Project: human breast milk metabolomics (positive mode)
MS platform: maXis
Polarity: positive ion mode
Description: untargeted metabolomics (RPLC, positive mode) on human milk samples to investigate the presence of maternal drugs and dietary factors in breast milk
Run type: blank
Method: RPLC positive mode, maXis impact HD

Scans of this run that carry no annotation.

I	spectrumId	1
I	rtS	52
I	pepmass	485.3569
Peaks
(116.0744, 0.106)
(184.1692, 1.000)
(185.1736, 0.162)
(187.1063, 0.193)
(190.1695, 0.102)
(227.1427, 0.101)
(245.1509, 0.156)
(285.1830, 0.284)
(302.1983, 0.104)
(331.9004, 0.109)
(345.2480, 0.101)
(380.9125, 0.104)
(385.2734, 0.135)
(485.3565, 0.448)

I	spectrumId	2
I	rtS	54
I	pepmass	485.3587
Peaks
(85.0853, 0.164)
(113.0215, 0.129)
(124.1182, 0.135)
(160.0046, 0.144)
(184.1711, 1.000)
(185.1742, 0.205)
(202.1084, 0.259)
(245.1473, 0.300)
(264.9227, 0.142)
(286.1788, 0.148)
(326.9037, 0.148)
(345.2379, 0.253)
(361.9236, 0.189)
(485.3558, 0.364)

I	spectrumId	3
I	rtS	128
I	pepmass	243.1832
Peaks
(81.0811, 0.107)
(84.0815, 0.107)
(94.8696, 0.097)
(102.0926, 1.000)
(103.0506, 0.130)
(103.0969, 0.086)
(123.1160, 0.291)
(124.1212, 0.149)
(125.0588, 0.114)
(128.1080, 0.295)
(168.9258, 0.123)
(170.9146, 0.096)
(198.9833, 0.110)
(232.9546, 0.099)

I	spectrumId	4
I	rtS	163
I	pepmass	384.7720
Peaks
(102.0916, 0.525)
(123.1180, 0.234)
(145.0495, 0.132)
(184.1705, 0.233)
(193.1400, 0.145)
(202.1077, 1.000)
(203.1119, 0.122)
(227.1407, 0.102)
(228.1262, 0.131)
(234.1780, 0.106)
(245.1507, 0.124)
(284.1855, 0.321)
(324.2158, 0.120)
(384.7709, 0.112)

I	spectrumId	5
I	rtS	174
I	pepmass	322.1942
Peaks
(84.0822, 0.126)
(99.0448, 0.108)
(102.0911, 0.783)
(123.1170, 0.315)
(128.1058, 0.107)
(136.9348, 0.104)
(145.0496, 0.472)
(146.0569, 0.100)
(202.1080, 1.000)
(203.0554, 0.331)
(203.1104, 0.126)
(260.1125, 0.511)
(261.1155, 0.172)
(302.1967, 0.160)

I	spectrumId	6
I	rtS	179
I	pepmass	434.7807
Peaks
(102.0915, 0.273)
(102.1093, 0.041)
(123.1178, 0.167)
(128.1086, 0.041)
(145.0504, 0.266)
(146.0507, 0.063)
(193.1412, 0.052)
(202.1075, 1.000)
(203.1115, 0.079)
(228.1227, 0.170)
(284.1853, 0.176)
(302.1185, 0.043)
(324.2220, 0.083)
(334.7300, 0.054)

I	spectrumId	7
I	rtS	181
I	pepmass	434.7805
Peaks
(102.0914, 0.325)
(123.1169, 0.144)
(128.1073, 0.082)
(134.0996, 0.118)
(145.0503, 0.296)
(193.1413, 0.086)
(202.1091, 1.000)
(203.1087, 0.267)
(228.1199, 0.113)
(284.1873, 0.108)
(320.0498, 0.077)
(324.2089, 0.106)
(349.4137, 0.073)
(434.7825, 0.077)

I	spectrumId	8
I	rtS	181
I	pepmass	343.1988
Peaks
(79.0534, 0.062)
(84.0806, 0.067)
(99.0452, 0.109)
(102.0912, 0.085)
(123.1164, 0.297)
(124.1203, 0.087)
(143.0935, 0.222)
(145.0505, 0.622)
(162.0782, 0.052)
(202.1083, 1.000)
(203.1114, 0.269)
(228.1229, 0.059)
(243.1451, 0.080)
(324.2162, 0.136)

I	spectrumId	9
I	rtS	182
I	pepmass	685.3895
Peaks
(81.0811, 0.068)
(123.1186, 0.196)
(145.0560, 0.184)
(166.1626, 0.076)
(202.1076, 1.000)
(203.1087, 0.154)
(284.1873, 0.141)
(285.1887, 0.079)
(375.0065, 0.081)
(402.2104, 0.131)
(406.9510, 0.065)
(485.2785, 0.156)
(486.2918, 0.071)
(685.3908, 0.334)

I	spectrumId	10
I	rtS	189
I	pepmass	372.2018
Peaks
(81.0674, 0.101)
(99.0438, 0.420)
(101.0217, 0.139)
(102.0915, 0.202)
(123.1167, 0.278)
(128.1108, 0.128)
(145.0497, 0.593)
(146.0519, 0.138)
(202.1091, 1.000)
(203.0561, 0.354)
(203.1123, 0.191)
(204.0603, 0.186)
(228.1250, 0.153)
(260.1130, 0.598)

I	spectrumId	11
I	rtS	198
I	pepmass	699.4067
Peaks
(123.1167, 0.193)
(145.0498, 0.135)
(159.0686, 0.096)
(202.1081, 1.000)
(203.1093, 0.081)
(216.1237, 0.414)
(217.1279, 0.102)
(284.1843, 0.180)
(285.1787, 0.088)
(298.2030, 0.163)
(485.2895, 0.220)
(486.2888, 0.092)
(499.3018, 0.083)
(699.4043, 0.635)

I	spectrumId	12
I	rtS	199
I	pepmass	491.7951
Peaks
(102.0920, 0.291)
(123.1162, 0.866)
(145.0501, 0.532)
(156.1013, 0.298)
(159.0666, 0.403)
(184.1316, 0.405)
(202.1086, 0.963)
(216.1231, 1.000)
(250.1550, 0.223)
(276.1441, 0.317)
(284.1859, 0.403)
(284.6851, 0.489)
(285.1836, 0.829)
(384.7346, 0.280)

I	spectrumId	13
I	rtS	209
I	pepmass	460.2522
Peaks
(84.0810, 0.162)
(95.0846, 0.131)
(99.0451, 0.113)
(102.0912, 1.000)
(123.1192, 0.361)
(128.1069, 0.208)
(159.0661, 0.228)
(184.1702, 0.193)
(202.1109, 0.118)
(255.1207, 0.078)
(284.6872, 0.090)
(327.3922, 0.086)
(361.8095, 0.083)
(460.2573, 0.278)

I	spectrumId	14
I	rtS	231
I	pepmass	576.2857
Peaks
(175.1191, 0.234)
(177.1386, 0.312)
(186.0308, 0.157)
(191.1190, 0.351)
(199.0544, 0.155)
(202.1081, 0.132)
(204.0448, 0.125)
(239.0801, 0.184)
(298.1959, 0.179)
(321.0071, 0.124)
(322.1339, 0.234)
(362.1672, 1.000)
(363.1683, 0.329)
(388.1782, 0.160)

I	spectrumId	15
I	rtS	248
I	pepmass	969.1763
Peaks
(311.0811, 0.179)
(312.0841, 0.071)
(333.0620, 0.083)
(355.0433, 0.031)
(385.0487, 0.170)
(504.0711, 0.028)
(513.0674, 0.046)
(513.5728, 0.024)
(515.0663, 0.023)
(659.1013, 1.000)
(660.1051, 0.289)
(661.0983, 0.175)
(662.1004, 0.025)
(681.0793, 0.054)

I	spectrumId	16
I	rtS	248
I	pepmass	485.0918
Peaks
(108.0452, 0.142)
(156.0113, 0.353)
(156.0791, 0.500)
(158.0050, 0.084)
(218.0206, 0.096)
(245.1044, 0.110)
(311.0816, 0.778)
(312.0845, 0.186)
(349.0273, 0.147)
(367.0385, 0.204)
(371.0388, 0.093)
(385.0495, 1.000)
(386.0521, 0.178)
(387.0476, 0.082)

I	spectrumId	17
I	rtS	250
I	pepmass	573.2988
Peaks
(90.9781, 0.055)
(102.0924, 0.074)
(106.0875, 0.058)
(123.1204, 0.096)
(145.0514, 0.208)
(185.0561, 0.056)
(202.1081, 1.000)
(203.1117, 0.052)
(207.0523, 0.053)
(228.1261, 0.096)
(309.0297, 0.053)
(311.0948, 0.076)
(412.2371, 0.057)
(573.2991, 0.113)

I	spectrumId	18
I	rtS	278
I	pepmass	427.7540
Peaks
(67.0857, 0.112)
(100.0759, 0.113)
(123.1177, 0.282)
(125.0967, 0.126)
(143.0941, 0.211)
(145.0494, 0.534)
(202.1084, 1.000)
(228.1226, 0.112)
(242.9134, 0.139)
(296.9137, 0.139)
(324.2159, 0.235)
(327.6982, 0.206)
(346.8103, 0.143)
(371.2190, 0.203)

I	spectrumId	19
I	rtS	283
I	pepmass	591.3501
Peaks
(91.0537, 0.027)
(105.0701, 0.039)
(117.0704, 0.054)
(191.0858, 0.041)
(233.1329, 0.201)
(234.1354, 0.049)
(278.1911, 1.000)
(279.1939, 0.240)
(280.1973, 0.030)

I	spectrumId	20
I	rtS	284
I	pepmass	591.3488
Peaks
(105.0703, 0.049)
(117.0699, 0.041)
(178.0791, 0.021)
(179.0863, 0.030)
(191.0858, 0.041)
(233.1330, 0.275)
(234.1360, 0.031)
(278.1912, 1.000)
(279.1944, 0.221)

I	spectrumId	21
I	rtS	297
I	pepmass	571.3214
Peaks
(123.1171, 0.659)
(124.1218, 0.111)
(202.1086, 0.581)
(203.1143, 0.099)
(284.1874, 0.090)
(324.2183, 0.453)
(325.2211, 0.101)
(331.1860, 0.123)
(351.2411, 0.100)
(371.2162, 1.000)
(372.2234, 0.159)
(435.1532, 0.113)
(525.3214, 0.089)
(571.3222, 0.270)

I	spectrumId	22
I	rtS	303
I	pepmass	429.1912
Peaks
(97.0644, 0.046)
(103.0528, 0.111)
(105.0700, 0.192)
(109.0668, 0.044)
(109.1042, 0.044)
(121.0984, 0.043)
(123.0802, 0.060)
(133.0650, 1.000)
(134.0700, 0.070)
(176.0925, 0.052)
(275.8524, 0.052)
(298.8969, 0.042)
(333.9350, 0.042)
(349.0537, 0.063)

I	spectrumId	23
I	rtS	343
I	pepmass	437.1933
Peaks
(128.9568, 0.094)
(182.0614, 0.089)
(196.0140, 0.113)
(204.8814, 0.100)
(228.0627, 0.118)
(237.0014, 0.112)
(249.1149, 0.084)
(270.9288, 0.094)
(272.9809, 0.088)
(298.1960, 0.097)
(317.0308, 0.088)
(354.9460, 0.094)
(367.3855, 0.110)
(437.1942, 1.000)

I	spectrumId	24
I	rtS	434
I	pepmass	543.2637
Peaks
(121.0676, 0.104)
(156.0136, 0.288)
(156.0770, 0.349)
(157.0137, 0.151)
(172.0926, 0.155)
(202.0911, 0.105)
(233.1898, 1.000)
(234.1952, 0.349)
(310.2119, 0.100)
(311.0805, 0.210)
(312.1174, 0.102)
(316.1958, 0.104)
(485.3747, 0.105)
(543.2606, 0.377)

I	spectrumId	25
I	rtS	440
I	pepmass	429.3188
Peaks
(135.0844, 0.098)
(158.9661, 0.153)
(184.1380, 0.100)
(193.0393, 0.084)
(244.9688, 0.086)
(254.8798, 0.081)
(261.1315, 0.182)
(278.9015, 0.109)
(283.1234, 0.098)
(312.9105, 0.100)
(331.2596, 0.089)
(336.0088, 0.097)
(338.9264, 0.100)
(429.3199, 1.000)

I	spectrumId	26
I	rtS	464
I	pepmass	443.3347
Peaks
(100.9368, 0.054)
(124.9389, 0.058)
(130.0925, 0.072)
(148.9817, 0.057)
(213.0185, 0.048)
(225.1303, 0.052)
(237.1115, 0.061)
(278.2179, 0.049)
(302.9138, 0.063)
(324.8652, 0.053)
(330.8579, 0.050)
(368.8729, 0.070)
(422.0745, 0.049)
(443.3342, 1.000)

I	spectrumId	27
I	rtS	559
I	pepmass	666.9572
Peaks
(87.0446, 1.000)
(145.0854, 0.399)
(201.1446, 0.436)
(203.1269, 0.749)
(226.9478, 0.583)
(247.2472, 0.509)
(284.8159, 0.485)
(284.8743, 0.454)
(285.8313, 0.503)
(339.0792, 0.423)
(441.8288, 0.448)
(474.2802, 0.442)
(475.2878, 0.687)
(622.0389, 0.521)

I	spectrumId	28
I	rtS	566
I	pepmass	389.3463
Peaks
(81.0699, 0.064)
(105.0720, 0.062)
(113.1119, 0.068)
(139.1129, 0.061)
(141.8815, 0.064)
(149.0265, 1.000)
(150.0294, 0.107)
(171.0928, 0.059)
(177.0301, 0.061)
(183.0633, 0.057)
(184.8913, 0.198)
(347.2932, 0.057)
(387.2077, 0.056)
(389.3433, 0.082)

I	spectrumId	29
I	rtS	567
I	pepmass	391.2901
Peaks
(109.1039, 0.066)
(121.0295, 0.062)
(149.0264, 1.000)
(150.0272, 0.101)
(158.0844, 0.054)
(172.0990, 0.052)
(184.8934, 0.194)
(222.9088, 0.060)
(246.1254, 0.053)
(251.9128, 0.056)
(264.2933, 0.059)
(333.2399, 0.062)
(374.2244, 0.070)
(389.3436, 0.065)

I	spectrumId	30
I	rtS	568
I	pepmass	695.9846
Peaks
(87.0472, 1.000)
(90.9778, 0.321)
(117.0947, 0.440)
(184.8947, 0.436)
(191.9008, 0.312)
(203.1263, 0.693)
(206.1417, 0.312)
(233.1796, 0.330)
(313.1995, 0.312)
(319.2247, 0.569)
(341.2008, 0.399)
(399.2496, 0.367)
(417.2547, 0.307)
(675.9778, 0.413)

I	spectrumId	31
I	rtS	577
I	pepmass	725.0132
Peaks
(87.0475, 0.585)
(132.9895, 0.366)
(145.0905, 0.405)
(175.1377, 0.361)
(203.1334, 1.000)
(204.1342, 0.419)
(284.8238, 0.390)
(307.3064, 0.375)
(399.2565, 0.415)
(417.2530, 0.537)
(533.3422, 0.361)
(650.4289, 0.424)
(704.9765, 0.400)
(708.4730, 0.405)

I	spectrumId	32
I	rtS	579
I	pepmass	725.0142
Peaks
(87.0477, 1.000)
(88.0526, 0.259)
(177.1202, 0.252)
(203.1370, 0.375)
(233.1819, 0.315)
(235.1653, 0.240)
(261.1746, 0.347)
(320.8712, 0.246)
(337.2904, 0.287)
(399.2475, 0.369)
(475.3088, 0.303)
(704.4824, 0.338)
(704.9836, 0.334)
(705.4473, 0.268)

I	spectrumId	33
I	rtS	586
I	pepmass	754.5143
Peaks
(87.0451, 1.000)
(101.0967, 0.309)
(117.0873, 0.275)
(174.0593, 0.313)
(203.1261, 0.536)
(216.9210, 0.449)
(219.1076, 0.283)
(229.1366, 0.272)
(319.2110, 0.434)
(341.1991, 0.400)
(363.2822, 0.283)
(399.3282, 0.279)
(417.2392, 0.275)
(751.5048, 0.275)

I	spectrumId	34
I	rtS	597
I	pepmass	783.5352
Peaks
(87.0449, 1.000)
(117.0910, 0.434)
(175.1337, 0.277)
(197.1150, 0.255)
(200.1246, 0.250)
(203.1282, 0.284)
(341.1935, 0.213)
(359.2055, 0.409)
(399.2370, 0.211)
(417.2419, 0.284)
(762.4938, 0.434)
(763.0178, 0.632)
(763.5130, 0.243)
(765.4984, 0.218)

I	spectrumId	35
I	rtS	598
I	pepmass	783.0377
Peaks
(87.0443, 1.000)
(117.0913, 0.289)
(124.0893, 0.204)
(145.0841, 0.233)
(203.1272, 0.435)
(206.1409, 0.197)
(233.1705, 0.219)
(255.1589, 0.231)
(261.1659, 0.299)
(359.2086, 0.279)
(475.2933, 0.265)
(707.4376, 0.199)
(762.5040, 0.279)
(765.4944, 0.199)

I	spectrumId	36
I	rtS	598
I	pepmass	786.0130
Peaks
(87.0467, 0.340)
(89.0619, 0.085)
(115.0742, 0.092)
(203.1296, 0.112)
(243.9398, 0.081)
(261.1706, 0.111)
(262.7172, 0.101)
(284.8165, 0.111)
(515.3135, 0.095)
(707.4564, 0.081)
(762.5103, 0.088)
(763.0161, 0.094)
(763.5178, 0.096)
(786.0144, 1.000)

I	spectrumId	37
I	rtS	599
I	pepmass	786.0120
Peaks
(87.0430, 0.258)
(115.0763, 0.153)
(200.1202, 0.118)
(203.1299, 0.182)
(291.2141, 0.129)
(313.2064, 0.122)
(359.1967, 0.118)
(531.3123, 0.127)
(533.3338, 0.136)
(591.3648, 0.196)
(762.5079, 0.193)
(762.6846, 0.122)
(764.0199, 0.175)
(786.0101, 1.000)

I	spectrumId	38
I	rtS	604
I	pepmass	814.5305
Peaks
(87.0433, 0.307)
(117.0922, 0.239)
(203.1282, 0.107)
(205.1375, 0.096)
(226.9532, 0.107)
(254.0962, 0.096)
(341.1903, 0.112)
(417.2472, 0.162)
(475.2844, 0.109)
(689.4455, 0.104)
(791.5287, 0.130)
(792.0375, 0.154)
(793.0350, 0.107)
(814.5369, 1.000)

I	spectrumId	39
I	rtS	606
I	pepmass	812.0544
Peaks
(87.0447, 1.000)
(145.0854, 0.690)
(175.1321, 0.431)
(203.1285, 0.966)
(229.1405, 0.444)
(233.1762, 0.381)
(319.2109, 0.561)
(321.2175, 0.339)
(346.9177, 0.326)
(399.2340, 0.389)
(417.2465, 0.611)
(791.5258, 0.322)
(808.0320, 0.397)
(809.5336, 0.331)

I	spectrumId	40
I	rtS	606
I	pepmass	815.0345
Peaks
(87.0467, 0.244)
(203.1271, 0.187)
(229.1448, 0.097)
(233.1734, 0.111)
(261.1692, 0.148)
(399.2362, 0.134)
(418.2534, 0.133)
(475.2967, 0.154)
(531.3199, 0.092)
(533.3309, 0.121)
(591.2878, 0.110)
(649.4108, 0.099)
(792.0324, 0.105)
(815.0349, 1.000)

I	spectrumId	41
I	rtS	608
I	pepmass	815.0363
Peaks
(87.0470, 0.102)
(135.1100, 0.078)
(175.1321, 0.113)
(200.1198, 0.165)
(203.1300, 0.251)
(204.1313, 0.069)
(243.9372, 0.096)
(312.9952, 0.076)
(359.2014, 0.071)
(417.2528, 0.102)
(476.2878, 0.069)
(745.6268, 0.079)
(791.5335, 0.092)
(815.0361, 1.000)

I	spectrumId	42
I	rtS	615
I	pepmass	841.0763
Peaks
(87.0452, 1.000)
(107.9715, 0.276)
(175.1365, 0.330)
(200.1213, 0.397)
(203.1277, 0.785)
(226.9500, 0.442)
(243.9434, 0.343)
(258.1608, 0.250)
(261.1716, 0.532)
(291.2114, 0.308)
(319.2112, 0.263)
(533.3293, 0.234)
(707.4521, 0.404)
(765.5082, 0.272)

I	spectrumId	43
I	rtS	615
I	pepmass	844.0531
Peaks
(87.0431, 0.176)
(89.0602, 0.182)
(139.0725, 0.154)
(203.1331, 0.293)
(204.1370, 0.155)
(233.1752, 0.176)
(258.1593, 0.191)
(261.1707, 0.144)
(341.1864, 0.138)
(417.2461, 0.185)
(533.3239, 0.154)
(707.4495, 0.129)
(766.5056, 0.131)
(844.0582, 1.000)

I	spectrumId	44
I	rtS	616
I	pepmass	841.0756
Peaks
(87.0458, 0.961)
(115.0762, 0.442)
(145.0849, 0.474)
(200.1202, 0.839)
(203.1284, 1.000)
(205.1348, 0.326)
(261.1730, 0.465)
(291.2177, 0.348)
(399.2342, 0.310)
(417.2426, 0.264)
(457.2850, 0.284)
(515.3168, 0.281)
(533.3352, 0.384)
(821.0573, 0.342)

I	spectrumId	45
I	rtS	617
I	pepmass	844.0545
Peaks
(87.0444, 0.286)
(145.0840, 0.112)
(185.1184, 0.088)
(200.1217, 0.130)
(201.1252, 0.104)
(203.1302, 0.219)
(255.1576, 0.119)
(261.1743, 0.094)
(341.1969, 0.109)
(417.2490, 0.105)
(765.4866, 0.098)
(820.0897, 0.093)
(824.5369, 0.087)
(844.0566, 1.000)

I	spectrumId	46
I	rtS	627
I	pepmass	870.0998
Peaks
(87.0444, 1.000)
(101.0608, 0.267)
(145.0844, 0.375)
(200.1226, 0.681)
(203.1276, 0.795)
(204.1357, 0.507)
(226.9554, 0.378)
(233.1743, 0.285)
(371.3170, 0.302)
(457.2775, 0.323)
(475.2860, 0.302)
(574.3538, 0.271)
(591.3677, 0.281)
(707.4474, 0.326)

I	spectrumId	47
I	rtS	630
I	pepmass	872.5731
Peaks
(87.0439, 0.556)
(87.0584, 0.263)
(200.1210, 0.663)
(203.1296, 0.411)
(206.1351, 0.259)
(261.1644, 0.259)
(417.2480, 0.306)
(457.2709, 0.266)
(475.2911, 0.313)
(534.3252, 0.280)
(591.3695, 0.273)
(649.4136, 0.296)
(850.0659, 0.354)
(872.5838, 1.000)

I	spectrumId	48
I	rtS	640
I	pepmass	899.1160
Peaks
(87.0437, 1.000)
(101.1005, 0.299)
(115.0782, 0.277)
(175.1378, 0.364)
(200.1173, 0.762)
(203.1259, 0.879)
(261.1661, 0.307)
(287.1741, 0.290)
(417.2431, 0.390)
(418.2490, 0.342)
(559.0627, 0.303)
(591.3608, 0.333)
(707.4492, 0.351)
(830.3836, 0.281)

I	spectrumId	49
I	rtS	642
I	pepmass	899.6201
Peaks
(87.0456, 0.781)
(145.0886, 0.753)
(175.1346, 0.431)
(203.1268, 1.000)
(204.1342, 0.411)
(206.1356, 0.418)
(289.1323, 0.411)
(293.1992, 0.514)
(294.9428, 0.466)
(301.1732, 0.411)
(417.2485, 0.740)
(475.2852, 0.418)
(639.4915, 0.479)
(649.4182, 0.507)

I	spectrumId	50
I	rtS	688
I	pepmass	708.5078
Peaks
(158.9646, 0.108)
(439.2013, 0.258)
(495.2651, 0.735)
(496.2685, 0.357)
(497.2697, 0.160)
(541.8299, 0.100)
(551.3254, 0.741)
(552.3271, 0.409)
(607.3859, 1.000)
(608.3919, 0.238)
(609.3950, 0.260)
(663.4523, 0.261)
(664.4594, 0.293)
(665.4535, 0.108)

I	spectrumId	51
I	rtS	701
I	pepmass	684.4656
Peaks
(258.1660, 0.474)
(261.1726, 1.000)
(275.0778, 0.482)
(291.1609, 0.511)
(315.2046, 0.518)
(357.2841, 0.489)
(411.9763, 0.482)
(453.2518, 0.467)
(463.2216, 0.503)
(497.2950, 0.482)
(509.2998, 0.489)
(533.3276, 0.569)
(545.3652, 0.599)
(652.1262, 0.518)
